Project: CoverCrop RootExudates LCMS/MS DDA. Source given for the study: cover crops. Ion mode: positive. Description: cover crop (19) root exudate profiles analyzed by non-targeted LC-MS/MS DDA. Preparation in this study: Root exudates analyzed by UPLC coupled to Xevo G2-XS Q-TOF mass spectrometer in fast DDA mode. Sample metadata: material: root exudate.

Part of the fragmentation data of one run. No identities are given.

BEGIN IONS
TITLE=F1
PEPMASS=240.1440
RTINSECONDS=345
112.1097 90
112.1170 99
170.0970 48
170.1082 50
171.1082 59
182.0966 99
196.1110 88
196.1184 114
197.1221 78
210.1273 999
211.1291 118
211.1392 58
224.1436 134
225.1511 278
END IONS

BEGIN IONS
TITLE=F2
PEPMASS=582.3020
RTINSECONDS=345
582.3218 999
582.3738 16
END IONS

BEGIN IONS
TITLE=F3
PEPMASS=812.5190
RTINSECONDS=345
133.0863 654
177.1098 183
177.1168 281
221.1398 124
275.1845 183
275.1939 149
363.2344 164
384.1307 167
719.8091 139
772.1378 137
795.4907 999
795.5168 520
796.4988 425
798.2958 137
END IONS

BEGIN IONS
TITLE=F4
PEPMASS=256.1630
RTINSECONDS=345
83.0855 281
83.0947 65
86.0948 69
91.0547 79
93.0722 183
100.1133 140
110.0969 999
111.0819 218
128.1044 101
128.1114 117
138.0911 885
138.0981 313
139.0739 186
139.0832 81
END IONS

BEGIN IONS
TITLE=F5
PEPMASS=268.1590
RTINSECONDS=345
83.0863 157
95.0835 93
95.0901 92
100.1131 495
105.0711 419
109.0657 223
123.0793 999
123.0896 418
124.0819 92
150.0868 145
151.0757 344
151.0850 141
196.1733 119
250.1624 123
END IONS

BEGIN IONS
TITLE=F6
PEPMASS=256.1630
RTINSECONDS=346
67.0532 59
83.0862 496
83.0945 109
93.0700 193
93.0761 89
100.1115 175
100.1188 76
110.0969 771
111.0824 448
128.1084 167
138.0924 999
139.0749 332
156.1074 84
210.1858 169
END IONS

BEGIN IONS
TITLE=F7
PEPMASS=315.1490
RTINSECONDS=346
119.0934 798
137.1339 508
145.1095 617
157.1005 727
165.0767 545
171.0856 890
183.0815 781
183.1737 545
197.0563 563
217.1317 709
246.1017 472
255.1588 999
256.1841 599
298.2057 654
END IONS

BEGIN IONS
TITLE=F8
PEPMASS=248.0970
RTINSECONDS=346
77.0419 116
79.0621 123
91.0535 139
105.0316 101
119.0894 84
121.0285 132
121.0366 76
123.0448 100
149.0218 999
165.0539 84
166.0462 375
166.0557 194
232.1163 150
233.0889 86
END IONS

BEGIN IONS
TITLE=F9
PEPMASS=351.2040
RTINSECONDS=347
77.0363 160
81.0667 167
97.0668 247
99.0432 193
121.0992 160
139.1081 289
139.1156 313
173.0926 169
183.1407 999
185.1646 361
187.0804 211
201.1530 220
231.1357 202
333.1767 184
END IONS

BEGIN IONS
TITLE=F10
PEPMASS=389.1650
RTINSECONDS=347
120.0428 999
137.0218 404
151.0662 510
176.0752 351
205.0818 521
221.0773 414
307.2035 489
331.1655 893
345.1850 468
348.2203 808
349.1677 840
350.1787 723
373.1995 383
375.2466 361
END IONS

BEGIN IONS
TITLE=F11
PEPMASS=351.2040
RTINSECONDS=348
93.0729 309
99.0437 120
121.1071 413
133.0902 120
139.1098 230
139.1204 171
183.1411 999
184.1371 127
251.1706 117
265.1079 144
293.1635 198
321.0788 218
333.2015 137
351.2057 250
END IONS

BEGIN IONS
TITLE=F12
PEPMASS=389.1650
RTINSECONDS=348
214.1438 324
215.1227 545
245.0609 379
254.0206 305
300.1358 379
307.2115 305
308.1916 379
325.1343 388
331.1457 453
348.2188 314
349.1583 999
354.2102 324
372.2243 397
375.0439 490
END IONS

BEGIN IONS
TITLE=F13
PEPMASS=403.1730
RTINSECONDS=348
93.0433 162
104.0511 288
105.0556 71
133.0537 335
151.0642 999
259.1736 112
266.0910 200
277.0985 66
303.1027 80
342.1839 70
345.1628 73
345.1941 160
363.1740 131
385.1280 82
END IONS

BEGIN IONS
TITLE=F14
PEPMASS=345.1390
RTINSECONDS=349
188.1266 41
229.0828 44
231.0721 144
245.0799 109
246.0812 43
257.0831 999
258.0852 141
259.0953 44
285.1461 59
END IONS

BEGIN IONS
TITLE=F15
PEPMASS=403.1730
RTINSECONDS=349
104.0468 193
104.0524 158
105.0589 198
133.0538 185
133.0625 224
133.0876 82
151.0588 352
151.0657 999
152.0903 73
214.1571 177
303.1142 93
316.1144 73
362.2110 82
403.1677 220
END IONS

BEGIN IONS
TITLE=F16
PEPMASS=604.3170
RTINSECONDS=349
517.3165 999
END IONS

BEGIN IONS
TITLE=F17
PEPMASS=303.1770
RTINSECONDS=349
121.0422 135
139.0492 140
139.0595 63
149.0285 72
221.1304 999
222.1310 99
END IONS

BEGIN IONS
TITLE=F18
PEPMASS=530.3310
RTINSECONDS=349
89.0608 112
89.0675 112
125.0984 112
133.0847 213
134.0889 83
134.0958 107
169.1222 999
170.1289 169
177.1188 159
187.1373 157
231.1592 114
275.1796 192
495.3069 104
496.3352 147
END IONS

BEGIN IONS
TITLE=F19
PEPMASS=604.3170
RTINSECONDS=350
604.3350 999
END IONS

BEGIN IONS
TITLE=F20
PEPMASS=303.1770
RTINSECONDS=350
121.0413 140
139.0522 239
203.1212 61
221.1287 999
222.1423 43
END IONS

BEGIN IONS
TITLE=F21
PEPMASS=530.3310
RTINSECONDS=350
125.0991 198
133.0881 156
163.1003 124
169.1246 999
211.0819 95
217.1209 108
232.1709 122
329.0748 100
336.0923 98
351.0883 103
363.1821 140
409.0768 103
445.2552 111
452.2606 159
END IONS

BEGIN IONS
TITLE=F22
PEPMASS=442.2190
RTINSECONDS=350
114.0947 604
121.1042 999
173.1045 476
205.1671 407
297.1745 488
311.1985 561
347.2468 476
378.3111 650
387.1861 383
401.1747 743
407.2430 581
424.2428 697
425.2161 569
425.2669 720
END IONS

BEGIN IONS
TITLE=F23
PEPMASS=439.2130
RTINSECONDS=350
81.0695 56
130.0479 137
130.0561 67
149.0256 69
283.2078 70
310.1795 999
310.1939 251
311.1835 150
349.1832 64
393.2107 86
417.2318 152
422.1920 106
422.2591 66
423.2058 76
END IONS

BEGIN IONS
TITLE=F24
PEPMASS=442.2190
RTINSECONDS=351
121.0969 420
179.1081 459
196.0298 459
247.1531 401
275.1006 754
291.1837 439
329.6535 420
343.3138 382
381.2960 621
401.1565 602
425.1013 373
425.2618 480
425.2792 607
442.2223 999
END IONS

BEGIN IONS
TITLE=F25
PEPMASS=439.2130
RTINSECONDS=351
89.0622 134
123.1226 97
130.0598 105
207.0650 114
287.2131 149
310.1802 999
310.1996 532
311.1888 121
349.1785 101
351.2282 147
353.1194 147
422.0969 95
422.2437 126
439.2079 231
END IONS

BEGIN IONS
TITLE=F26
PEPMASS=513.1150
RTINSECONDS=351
81.0691 80
99.0425 82
99.0515 149
117.0573 71
129.0988 85
193.0505 64
205.1152 104
259.1514 74
365.1106 294
365.1250 999
407.0775 69
427.2069 121
496.2695 118
497.2972 75
END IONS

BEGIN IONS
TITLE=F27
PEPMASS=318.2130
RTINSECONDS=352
272.2392 99
300.2335 999
301.2389 201
END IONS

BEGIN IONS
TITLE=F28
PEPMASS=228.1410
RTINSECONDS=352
184.1125 178
185.1210 92
198.1274 75
199.1367 999
200.1375 79
213.1523 344
END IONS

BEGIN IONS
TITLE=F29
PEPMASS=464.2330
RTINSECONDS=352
89.0629 329
183.1014 455
234.0815 341
248.1778 569
297.1125 354
305.2170 569
330.0867 367
333.2153 379
359.1602 354
366.2476 582
389.1332 341
429.1856 341
435.2275 999
446.2617 601
END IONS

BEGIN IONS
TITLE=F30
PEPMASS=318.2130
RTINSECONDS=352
272.2411 54
300.2334 999
301.2373 163
END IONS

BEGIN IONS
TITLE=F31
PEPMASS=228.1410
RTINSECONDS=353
170.1008 64
171.1063 70
184.1101 105
184.1182 203
185.1187 164
198.1297 219
199.1341 999
199.1447 300
200.1415 169
212.1439 46
213.1522 517
214.1584 59
END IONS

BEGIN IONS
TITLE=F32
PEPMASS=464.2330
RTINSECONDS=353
99.0880 710
141.9234 615
211.1546 295
236.1105 320
241.9404 347
251.0801 364
293.1558 295
334.4032 355
334.7235 459
368.0595 347
373.1973 580
435.2569 295
446.3430 754
464.2267 999
END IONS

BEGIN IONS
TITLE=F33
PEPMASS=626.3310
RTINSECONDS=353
165.1452 918
300.3382 999
450.5452 941
END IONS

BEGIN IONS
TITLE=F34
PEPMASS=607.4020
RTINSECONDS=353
189.1625 379
191.1785 319
217.1578 282
235.1696 999
235.1792 231
236.1760 213
421.3449 409
422.3531 207
439.3493 326
439.3644 199
479.3067 204
571.4022 222
589.4109 603
590.4141 316
END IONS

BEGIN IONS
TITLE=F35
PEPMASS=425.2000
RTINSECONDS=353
167.0720 633
171.1212 699
189.0753 533
189.1651 666
199.1531 566
223.1049 600
230.1688 783
273.1299 583
313.0264 600
336.1135 766
379.2597 666
385.1559 799
390.2496 999
407.1744 883
END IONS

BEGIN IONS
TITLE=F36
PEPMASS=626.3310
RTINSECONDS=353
223.9954 999
482.7004 760
END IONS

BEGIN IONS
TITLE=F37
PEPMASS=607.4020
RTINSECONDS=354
189.1638 200
191.1779 265
217.1617 170
235.1711 999
275.2485 149
404.3549 137
421.3489 617
422.3484 205
422.3605 133
439.3599 580
479.2961 259
571.4039 142
589.3904 202
589.4183 592
END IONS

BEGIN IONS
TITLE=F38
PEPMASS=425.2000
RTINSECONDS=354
100.1136 961
123.1216 461
149.1320 845
215.1019 423
218.1599 435
262.1239 576
267.0315 474
269.1001 410
328.1028 743
367.2180 602
384.1805 743
407.3076 999
409.1089 563
425.2005 551
END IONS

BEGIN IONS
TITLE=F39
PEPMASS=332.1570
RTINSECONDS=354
270.1862 197
288.1955 999
289.1999 133
END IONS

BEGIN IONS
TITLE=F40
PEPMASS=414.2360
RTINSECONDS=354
396.2536 999
397.2575 184
END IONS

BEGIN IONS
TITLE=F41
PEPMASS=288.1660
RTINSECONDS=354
117.0805 41
146.0623 59
158.1129 55
186.0806 44
186.0935 105
198.0997 79
203.1114 57
229.1633 44
255.1626 102
256.1718 46
270.1865 999
270.2257 116
271.1916 72
271.2047 100
END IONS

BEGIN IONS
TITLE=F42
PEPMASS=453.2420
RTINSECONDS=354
87.0521 197
89.0610 325
123.0491 380
132.1033 229
133.0820 265
211.1643 430
250.0514 242
261.1376 197
349.1790 306
365.1354 201
409.2269 569
413.2098 548
436.2643 999
453.2417 538
END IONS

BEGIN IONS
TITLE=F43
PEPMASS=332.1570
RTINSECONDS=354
270.1859 184
288.1964 999
289.2000 126
END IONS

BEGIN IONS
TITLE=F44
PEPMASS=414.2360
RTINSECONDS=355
373.1978 46
396.2548 999
397.2561 243
END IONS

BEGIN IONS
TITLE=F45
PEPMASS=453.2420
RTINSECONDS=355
109.0374 96
133.0842 152
158.0810 105
163.1143 162
217.1062 194
294.1717 92
349.1867 222
379.2162 121
393.2101 123
404.1065 96
413.1866 117
436.2748 999
437.2491 130
453.2467 298
END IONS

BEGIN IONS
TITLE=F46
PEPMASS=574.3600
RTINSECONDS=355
89.0677 87
97.1020 87
125.0973 66
133.0859 227
169.1225 999
170.1270 68
177.1144 58
187.1316 69
231.1543 100
257.1811 59
275.1880 139
324.3514 67
539.3465 89
574.3579 78
END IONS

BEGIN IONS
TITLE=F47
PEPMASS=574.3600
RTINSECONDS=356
89.0610 134
125.0974 239
133.0847 92
133.0922 104
143.1054 128
169.1231 999
170.1208 120
170.1295 74
185.1185 75
231.1584 224
231.1675 88
276.1999 100
317.1993 78
348.0883 131
END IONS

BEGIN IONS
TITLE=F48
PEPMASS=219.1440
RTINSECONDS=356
91.0556 203
107.0870 181
119.0845 335
121.1069 165
129.0692 228
133.1038 311
135.1161 250
145.1066 166
159.1192 146
161.0954 232
161.1331 218
187.1143 277
203.1447 999
204.1532 190
END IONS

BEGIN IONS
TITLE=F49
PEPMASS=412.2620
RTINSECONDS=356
81.0779 125
89.0622 200
121.1012 122
133.0947 153
139.1104 537
139.1191 230
151.0870 138
181.1382 122
183.1381 994
183.1450 438
271.2250 131
341.1721 146
371.1838 999
372.1851 245
END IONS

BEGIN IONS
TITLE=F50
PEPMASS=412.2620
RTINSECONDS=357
123.0784 92
135.1241 69
137.0264 67
139.1101 63
149.0585 55
167.1127 59
183.1392 434
201.1666 80
206.0647 59
341.1778 191
367.2140 85
371.1559 89
371.1833 999
372.1859 225
END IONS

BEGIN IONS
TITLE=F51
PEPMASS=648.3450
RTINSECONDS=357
195.1284 999
315.1617 707
354.9534 658
441.3034 792
465.2558 780
575.2249 694
637.0014 683
END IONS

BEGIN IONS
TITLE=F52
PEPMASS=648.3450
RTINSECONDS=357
282.3477 595
325.2608 999
437.1998 654
496.1449 951
513.7050 583
633.9432 678
END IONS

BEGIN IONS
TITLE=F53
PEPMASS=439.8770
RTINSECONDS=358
105.0682 452
145.1131 749
149.1409 452
171.0858 559
171.1289 487
207.1847 999
257.1016 571
267.1772 559
323.0581 487
329.2239 380
341.2239 735
345.0576 440
405.2407 571
423.2145 452
END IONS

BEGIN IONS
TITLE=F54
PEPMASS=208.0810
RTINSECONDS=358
84.9604 999
152.0600 141
165.0713 105
192.0829 40
193.0840 51
193.0923 68
END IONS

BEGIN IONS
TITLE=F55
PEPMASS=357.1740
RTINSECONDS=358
83.0851 422
103.0323 609
137.0990 437
169.0855 468
222.0754 515
222.1347 999
231.1048 453
238.0867 406
316.1291 687
317.1199 468
317.1402 437
323.1665 406
339.1982 453
357.1773 906
END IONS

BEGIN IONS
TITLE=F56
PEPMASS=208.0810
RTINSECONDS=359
84.9607 999
152.0614 208
165.0714 167
192.0758 41
193.0926 113
206.1016 47
END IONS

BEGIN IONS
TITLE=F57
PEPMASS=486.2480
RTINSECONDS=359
301.1639 599
317.1717 799
351.1155 674
367.1850 737
383.1979 999
468.3104 937
469.2769 712
END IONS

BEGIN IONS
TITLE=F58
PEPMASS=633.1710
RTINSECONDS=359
211.0767 123
213.0603 65
230.0568 70
317.1157 187
344.0939 116
348.0911 128
450.1367 89
463.1408 66
471.5499 96
478.1322 999
479.1261 153
496.1447 346
615.1786 511
616.1808 272
END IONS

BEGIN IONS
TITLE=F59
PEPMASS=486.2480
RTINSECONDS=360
157.1084 999
186.1355 615
191.0765 551
276.2121 782
279.1551 576
291.1830 563
301.1670 551
313.1295 500
351.1338 935
417.2085 653
END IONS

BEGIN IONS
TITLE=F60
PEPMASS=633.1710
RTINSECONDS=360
211.0753 199
317.1104 238
343.1046 289
344.0972 236
450.1511 216
452.1509 189
462.1474 195
478.1295 999
496.1378 516
496.1631 296
615.1686 263
615.1902 394
616.1682 191
616.1966 189
END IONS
